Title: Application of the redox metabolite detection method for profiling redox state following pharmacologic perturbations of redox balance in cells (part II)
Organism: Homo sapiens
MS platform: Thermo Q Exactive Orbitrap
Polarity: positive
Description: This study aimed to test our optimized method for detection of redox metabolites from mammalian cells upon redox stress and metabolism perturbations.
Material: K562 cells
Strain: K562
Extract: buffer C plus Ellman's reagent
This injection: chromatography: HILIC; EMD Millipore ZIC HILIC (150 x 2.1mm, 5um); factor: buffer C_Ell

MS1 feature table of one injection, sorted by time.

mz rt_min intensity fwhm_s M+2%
440.267 7.91 5.7e4 26 -
191.111 7.91 4.9e4 22 -
232.042 7.94 1.2e6 63 -
214.032 7.94 1.1e6 26 -
202.082 7.94 9.9e5 13 -
147.022 7.94 5.2e5 24 -
249.108 7.94 5.1e5 13 -
241.129 7.94 4.4e5 13 -
198.097 7.94 4.1e5 20 -
219.026 7.94 3.9e5 17 -
261.120 7.94 3.0e5 20 -
130.086 7.94 2.1e5 17 -
406.131 7.94 2.0e5 48 -
143.081 7.94 1.3e5 13 -
401.113 7.94 1.1e5 30 -
590.123 7.94 8.4e4 11 -
212.084 7.94 7.7e4 9 -
89.034 7.94 7.4e4 24 -
189.123 7.94 6.5e4 17 -
170.085 7.94 5.7e4 9 -
142.086 7.94 5.2e4 9 -
344.227 7.94 5.1e4 15 -
384.150 7.94 5.1e4 9 -
150.076 7.94 4.9e4 13 -
148.097 7.98 1.1e6 17 -
129.138 7.98 4.8e5 112 -
163.060 7.98 1.3e5 17 -
181.090 7.98 1.2e5 15 -
111.092 7.98 8.9e4 37 -
256.081 7.98 8.4e4 17 -
246.108 7.98 8.2e4 15 -
226.025 7.98 7.5e4 20 -
178.123 7.98 7.4e4 15 -
151.112 7.98 6.4e4 20 -
248.016 7.98 6.2e4 9 -
145.170 7.98 6.1e4 26 -
150.112 7.98 5.6e4 20 -
400.081 7.98 5.3e4 9 -
82.014 7.98 4.8e4 20 -
244.129 8.01 6.8e5 17 -
